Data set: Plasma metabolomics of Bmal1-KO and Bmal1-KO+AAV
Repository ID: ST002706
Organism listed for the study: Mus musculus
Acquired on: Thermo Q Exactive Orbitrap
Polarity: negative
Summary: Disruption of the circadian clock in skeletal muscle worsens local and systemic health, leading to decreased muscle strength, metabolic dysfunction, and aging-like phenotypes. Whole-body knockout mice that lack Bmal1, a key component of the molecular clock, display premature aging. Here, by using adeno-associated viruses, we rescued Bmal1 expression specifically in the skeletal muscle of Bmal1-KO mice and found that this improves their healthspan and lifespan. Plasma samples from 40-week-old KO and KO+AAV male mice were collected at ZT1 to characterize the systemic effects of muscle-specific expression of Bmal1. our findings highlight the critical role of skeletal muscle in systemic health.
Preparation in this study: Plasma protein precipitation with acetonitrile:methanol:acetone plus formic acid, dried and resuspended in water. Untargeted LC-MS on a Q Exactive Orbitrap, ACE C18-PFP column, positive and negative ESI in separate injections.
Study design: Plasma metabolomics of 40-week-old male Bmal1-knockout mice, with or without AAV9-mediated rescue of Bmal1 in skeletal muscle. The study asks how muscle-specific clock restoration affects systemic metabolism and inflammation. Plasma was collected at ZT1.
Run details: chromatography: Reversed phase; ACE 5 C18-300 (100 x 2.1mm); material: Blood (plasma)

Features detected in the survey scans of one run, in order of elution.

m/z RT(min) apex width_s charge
251.014 3.28 1.2e5 10 1
183.027 3.29 6.5e5 11 -
167.035 3.29 4.3e5 5 1
215.053 3.39 9.7e4 6 1
147.066 3.39 4.4e5 5 1
257.089 3.42 9.9e4 5 -
150.983 3.42 9.4e4 50 -
90.027 3.44 1.4e5 8 -
180.052 3.45 1.0e5 5 1
172.061 3.46 1.0e5 5 -
242.943 3.47 1.0e5 48 -
129.019 3.48 2.3e5 7 1
174.077 3.48 2.2e5 5 1
173.009 3.49 9.7e4 5 1
255.064 3.49 1.6e5 5 1
158.978 3.51 3.0e5 50 -
207.931 3.53 1.1e5 49 -
215.032 3.53 1.5e5 1 -
190.928 3.54 2.3e5 49 -
157.011 3.55 5.4e5 56 1
224.999 3.55 1.1e5 8 1
201.038 3.56 2.6e5 2 1
174.002 3.56 1.4e5 2 -
292.079 3.57 1.8e5 2 1
90.027 3.57 1.3e5 5 -
125.035 3.57 1.2e5 4 -
316.041 3.57 3.8e5 12 -
236.078 3.57 1.1e5 6 -
167.021 3.58 2.0e5 3 -
197.031 3.58 1.9e5 5 1
179.056 3.59 5.5e5 1 -
102.956 3.59 4.4e5 1 -
360.129 3.59 2.7e5 1 -
254.074 3.59 2.4e5 9 -
343.994 3.59 2.2e5 1 1
225.061 3.59 2.0e5 1 -
441.080 3.59 1.6e5 2 1
104.954 3.59 1.4e5 1 -
306.012 3.59 1.1e5 1 -
253.999 3.59 1.0e5 1 -
119.035 3.59 9.9e4 1 -
378.096 3.59 9.3e4 2 -
342.119 3.60 7.7e5 4 1
245.114 3.60 3.7e5 4 1
451.109 3.60 2.1e5 7 -
252.087 3.60 1.5e5 4 1
204.980 3.60 9.3e4 6 -
179.021 3.60 3.6e5 4 -
359.098 3.60 3.2e5 5 1
477.109 3.60 9.7e4 6 -
244.118 3.60 8.8e4 4 -
399.095 3.60 5.3e5 6 1
367.160 3.61 1.6e5 4 -
294.047 3.61 1.0e5 10 -
202.108 3.61 4.6e5 6 -
163.040 3.61 2.9e5 5 -
180.316 3.61 1.3e5 2 -
179.813 3.61 1.1e5 2 -
185.083 3.61 9.7e4 5 -
405.102 3.61 3.4e5 7 1
162.023 3.61 2.8e5 5 -
242.067 3.61 1.9e5 5 -
202.048 3.61 1.5e5 9 -
148.040 3.61 9.5e4 4 -
237.091 3.62 4.8e5 4 1
169.061 3.62 1.9e5 4 -
445.092 3.62 1.9e5 5 1
325.996 3.62 1.4e5 9 -
119.050 3.62 1.2e5 5 -
206.049 3.62 1.1e5 4 -
596.132 3.62 8.7e4 4 -
196.061 3.62 5.5e5 5 1
586.177 3.62 4.2e5 5 -
212.056 3.62 3.9e5 5 1
226.072 3.62 2.2e5 6 -
276.054 3.62 1.1e5 8 -
580.160 3.62 9.2e4 5 -
150.056 3.63 3.5e5 5 -
182.071 3.63 5.9e5 5 -
310.024 3.63 2.8e5 8 -
587.180 3.63 1.2e5 6 -
216.043 3.64 1.5e5 5 -
220.939 3.64 1.7e5 12 -
172.061 3.65 2.8e5 5 1
160.007 3.65 2.0e5 4 -
117.019 3.65 1.8e5 7 -
90.027 3.65 1.5e5 5 -
249.057 3.66 4.5e5 10 1
264.027 3.67 2.1e5 6 1
90.027 3.67 1.4e5 14 -
147.066 3.68 6.5e5 6 1
265.043 3.68 2.7e5 9 -
89.991 3.69 8.6e4 14 -
145.050 3.69 7.7e5 5 1
102.019 3.70 2.1e5 5 1
292.080 3.72 1.9e5 3 1
174.002 3.73 1.2e5 6 -
201.038 3.73 2.3e5 4 1
224.999 3.73 9.5e4 27 1
297.118 3.76 2.5e5 5 1
317.087 3.77 3.1e5 5 1
144.066 3.81 1.7e5 7 -
160.061 3.88 1.8e5 5 -
129.019 3.88 1.2e5 8 -
215.032 3.89 5.4e5 1 -
217.029 3.89 1.9e5 1 -
326.110 3.92 1.9e5 6 -
215.032 3.95 5.1e5 1 -
343.994 3.95 1.7e5 1 1
217.029 3.95 1.5e5 1 -
202.119 4.01 1.4e5 7 -
188.986 4.01 1.3e5 7 1
127.040 4.03 1.3e5 6 1
213.038 4.04 2.5e5 9 1
146.938 4.05 2.4e5 29 -
117.055 4.09 1.7e5 7 -
222.096 4.09 9.1e4 5 1
396.093 4.09 8.8e4 6 -
279.995 4.09 5.5e5 5 1
219.077 4.10 1.6e5 5 1
94.925 4.14 6.5e5 1 -
144.066 4.15 1.3e5 6 -
270.798 4.15 5.4e5 1 -
266.803 4.15 5.4e5 1 -
208.845 4.15 3.7e5 1 -
213.017 4.15 2.2e5 1 -
212.839 4.15 2.1e5 1 -
272.795 4.15 1.8e5 1 -
326.759 4.15 1.7e5 1 -
286.772 4.15 1.7e5 1 -
282.777 4.15 1.4e5 1 -
129.019 4.15 1.4e5 1 -
328.756 4.15 1.4e5 1 -
152.883 4.15 7.4e5 1 -
150.886 4.15 7.4e5 1 -
96.922 4.15 5.0e5 2 -
210.842 4.15 4.4e5 1 -
101.024 4.15 4.4e5 1 1
200.965 4.15 4.3e5 2 1
160.842 4.15 3.8e5 1 -
180.973 4.15 3.8e5 97 1
167.021 4.15 3.8e5 1 -
269.087 4.15 3.7e5 1 1
278.829 4.15 3.7e5 1 -
113.024 4.15 3.6e5 1 1
162.839 4.15 3.5e5 1 -
119.035 4.15 3.3e5 1 -
108.902 4.15 3.2e5 2 -
80.974 4.15 3.1e5 1 -
143.035 4.15 3.1e5 1 1
218.874 4.15 3.0e5 2 -
160.915 4.15 3.0e5 2 -
170.944 4.15 2.9e5 2 -
177.040 4.15 2.9e5 1 1
276.832 4.15 2.8e5 2 -
238.931 4.15 2.8e5 1 -
228.902 4.15 2.8e5 1 -
220.871 4.15 2.7e5 2 -
284.774 4.15 2.5e5 1 -
154.881 4.15 2.4e5 1 -
248.960 4.15 2.4e5 8 1
146.983 4.15 2.1e5 2 -
110.970 4.15 2.1e5 3 -
286.861 4.15 2.0e5 2 -
110.899 4.15 2.0e5 2 -
288.858 4.15 1.9e5 2 -
296.890 4.15 1.8e5 2 -
280.826 4.15 1.7e5 2 -
71.013 4.15 1.7e5 1 -
162.912 4.15 1.7e5 2 -
82.971 4.15 1.6e5 1 -
230.899 4.15 1.5e5 2 -
90.027 4.15 1.5e5 32 -
293.049 4.15 1.5e5 1 -
131.035 4.15 1.5e5 1 -
117.019 4.15 1.5e5 1 -
164.927 4.15 1.4e5 2 -
306.919 4.15 1.3e5 1 -
164.836 4.15 1.2e5 2 -
294.803 4.15 1.1e5 2 -
286.060 4.15 1.1e5 2 -
124.007 4.15 1.1e5 1 -
146.946 4.15 1.1e5 2 -
316.947 4.15 1.1e5 7 -
172.941 4.15 1.0e5 1 -
118.931 4.15 1.0e5 2 -
240.928 4.15 9.8e4 1 -
226.816 4.15 9.8e4 1 -
223.045 4.15 9.7e4 1 -
156.975 4.15 9.4e4 3 -
298.887 4.15 9.3e4 2 -
157.036 4.15 9.0e4 2 -
401.953 4.15 8.9e4 2 -
336.788 4.15 8.8e4 1 -
126.905 4.15 8.6e4 1 -
128.959 4.16 1.3e5 3 -
142.051 4.17 6.8e5 6 1
210.038 4.18 9.6e4 6 -
96.960 4.19 1.3e5 39 -
317.051 4.34 8.6e4 6 1
229.069 4.44 1.2e5 6 -
185.043 4.45 6.4e5 6 1
90.027 4.45 1.1e5 6 -
260.023 4.48 3.8e5 6 1
90.027 4.52 1.2e5 6 -
280.041 4.65 1.7e5 7 1
202.025 4.65 1.4e5 7 -
74.024 4.65 1.3e5 3 -
311.122 4.66 1.7e5 5 1
90.027 4.67 1.1e5 3 -
256.080 4.69 3.2e5 7 1
297.118 4.70 1.9e5 6 -
206.972 4.70 8.8e4 131 -
90.027 4.72 1.2e5 1 -
238.021 4.73 8.7e4 7 1
178.977 4.74 3.6e5 131 -
248.113 4.74 1.6e5 10 1
188.092 4.74 2.5e5 15 -
316.101 4.74 1.6e5 11 -
157.011 4.75 7.6e5 14 1
201.038 4.75 2.9e5 11 1
144.103 4.75 2.7e5 10 1
204.124 4.75 1.0e5 10 1
127.001 4.75 1.3e5 11 1
90.027 4.79 1.3e5 5 -
90.027 4.83 1.1e5 2 -
198.936 4.84 1.5e5 130 -
317.098 4.86 4.9e5 8 1
228.071 4.86 3.6e5 7 1
190.928 4.86 2.6e5 159 -
210.038 4.86 1.1e5 6 1
158.978 4.87 3.5e5 131 -
90.027 4.87 1.1e5 2 -
263.043 4.87 6.2e5 7 1
341.059 4.87 1.6e5 7 -
111.020 4.88 1.3e5 8 -
96.960 4.88 1.2e5 7 -
150.983 4.90 1.0e5 160 -
96.960 4.92 1.2e5 2 -
90.027 4.97 1.2e5 5 -
96.960 5.00 1.1e5 5 -
90.027 5.06 9.9e4 4 -
90.027 5.08 1.0e5 2 -
90.027 5.11 1.1e5 3 -
199.022 5.11 1.7e5 6 -
87.045 5.12 8.8e4 6 1
92.927 5.15 1.2e5 1 -
90.027 5.16 1.1e5 4 -
96.969 5.24 1.4e5 70 -
90.027 5.25 1.0e5 4 -
179.056 5.27 5.7e5 1 1
215.032 5.27 5.5e5 1 -
92.927 5.27 4.7e5 1 -
94.925 5.27 2.9e5 1 -
343.994 5.27 2.9e5 1 1
104.953 5.27 2.7e5 1 -
225.061 5.27 2.0e5 1 -
217.029 5.27 1.7e5 2 -
238.931 5.27 1.3e5 1 -
162.839 5.27 1.1e5 1 -
160.842 5.27 1.1e5 1 -
92.927 5.29 1.8e5 1 -
94.925 5.29 1.1e5 1 -
215.032 5.29 9.2e4 1 -
90.027 5.33 1.0e5 2 -
185.043 5.34 5.9e5 7 1
257.100 5.35 1.1e5 5 1
229.069 5.35 9.5e4 7 -
96.960 5.36 1.1e5 16 -
92.927 5.37 1.1e5 1 -
197.056 5.38 2.7e5 7 1
187.028 5.38 1.0e5 7 -
90.027 5.39 1.2e5 5 -
96.960 5.47 1.1e5 6 -
207.931 5.48 1.3e5 130 -
90.027 5.48 9.9e4 4 -
90.027 5.51 1.1e5 4 -
90.027 5.57 9.1e4 1 -
96.960 5.62 1.1e5 4 -
96.960 5.71 9.9e4 10 -
90.027 5.72 1.1e5 11 -
185.043 5.76 2.9e5 7 1
90.027 5.76 1.1e5 2 -
92.927 5.78 1.1e5 1 -
96.960 5.81 9.0e4 1 -
90.027 5.81 1.1e5 14 -
177.076 5.82 3.8e5 5 1
96.969 5.85 1.1e5 9 -
303.069 5.85 1.2e5 6 1
96.960 5.87 9.9e4 9 -
224.054 5.93 1.0e5 4 -
138.056 5.94 1.1e5 4 1
72.992 5.94 1.1e5 10 -
286.093 6.00 1.8e5 3 1
185.043 6.02 3.6e5 8 1
145.050 6.02 1.3e5 6 -
273.145 6.03 1.6e5 3 1
90.027 6.04 1.0e5 1 -
218.996 6.06 2.3e5 6 -
188.092 6.07 3.5e5 4 1
90.027 6.07 1.1e5 5 -
102.956 6.08 5.4e5 1 -
92.927 6.08 2.2e5 1 -
104.953 6.08 1.8e5 1 -
94.925 6.08 1.3e5 1 -
215.032 6.08 1.2e5 1 -
335.061 6.09 2.3e5 3 1
268.049 6.10 1.1e5 3 1
188.986 6.13 9.6e4 6 -
90.027 6.14 1.0e5 1 -
242.943 6.14 1.3e5 130 -
324.072 6.15 5.6e5 3 1
90.027 6.16 9.6e4 1 -
129.019 6.16 9.2e4 5 -
204.981 6.18 3.8e5 7 1
90.027 6.18 9.8e4 1 -
215.103 6.20 1.1e5 4 1
257.078 6.21 2.4e5 3 1
303.083 6.21 1.2e5 3 1
90.027 6.21 1.1e5 5 -
208.064 6.22 2.6e5 3 -
276.110 6.22 9.7e4 2 1
235.085 6.23 1.3e5 3 1
245.114 6.23 2.7e5 2 1
283.068 6.23 2.1e5 2 1
199.108 6.23 1.4e5 2 1
173.045 6.23 1.0e5 3 1
317.171 6.24 1.5e5 2 1
265.085 6.24 1.3e5 4 -
218.996 6.24 1.7e5 4 1
71.049 6.25 2.0e5 3 1
328.044 6.25 6.3e5 2 1
253.030 6.25 3.8e5 5 1
175.014 6.25 2.6e5 5 -
247.013 6.25 1.5e5 4 1
87.045 6.26 3.9e5 4 -
229.069 6.26 3.3e5 6 1
202.033 6.26 1.8e5 6 -
316.083 6.27 9.3e4 3 1
128.035 6.28 7.2e5 3 1
188.092 6.28 2.3e5 3 1
244.025 6.29 3.0e5 3 1
326.051 6.29 1.4e5 3 1
199.022 6.32 9.9e4 6 1
276.085 6.32 1.5e5 1 -
304.116 6.32 1.0e5 1 1
181.036 6.33 1.2e5 2 -
162.023 6.33 9.7e4 5 -
344.134 6.34 6.4e5 1 -
179.056 6.34 5.8e5 1 -
215.032 6.34 4.8e5 1 -
225.061 6.34 1.7e5 1 -
343.994 6.34 1.7e5 1 -
104.953 6.34 1.5e5 1 -
290.017 6.34 1.3e5 1 -
90.027 6.34 1.1e5 7 -
72.992 6.34 1.7e5 27 -
218.012 6.34 2.3e5 3 -
164.291 6.34 1.5e5 1 -
163.856 6.34 1.2e5 1 -
689.285 6.35 2.7e5 3 1
249.049 6.35 1.8e5 5 -
299.067 6.35 1.6e5 3 -
464.203 6.35 1.3e5 2 1
419.119 6.35 5.6e5 4 -
413.102 6.35 2.7e5 4 1
260.059 6.35 2.1e5 4 -
173.045 6.35 1.1e5 6 -
103.003 6.35 9.8e4 54 -
169.088 6.35 2.8e5 4 -
247.075 6.35 2.6e5 3 1
357.152 6.35 2.4e5 4 1
215.103 6.35 1.5e5 3 -
345.129 6.35 1.2e5 3 -
570.212 6.35 1.1e5 4 1
238.079 6.36 6.9e5 5 1
180.066 6.36 6.0e5 3 1
712.218 6.36 3.6e5 3 1
214.072 6.36 2.9e5 3 1
429.074 6.36 1.7e5 4 -
397.124 6.36 1.4e5 4 1
153.065 6.36 9.6e4 3 -
165.069 6.36 4.2e5 4 -
210.077 6.36 1.7e5 4 1
487.106 6.36 1.5e5 5 -
470.078 6.36 1.2e5 3 -
72.008 6.36 1.2e5 2 -
564.192 6.36 6.4e5 4 1
294.029 6.36 4.7e5 6 1
445.118 6.36 3.3e5 4 1
113.024 6.36 2.7e5 4 -
127.040 6.36 1.5e5 3 -
162.056 6.36 1.4e5 4 -
96.969 6.36 1.2e5 122 -
166.077 6.37 5.7e5 4 1
117.019 6.37 4.1e5 4 -
206.996 6.37 3.4e5 3 -
100.004 6.37 2.4e5 74 -
329.150 6.37 2.4e5 2 1
196.061 6.37 2.3e5 3 -
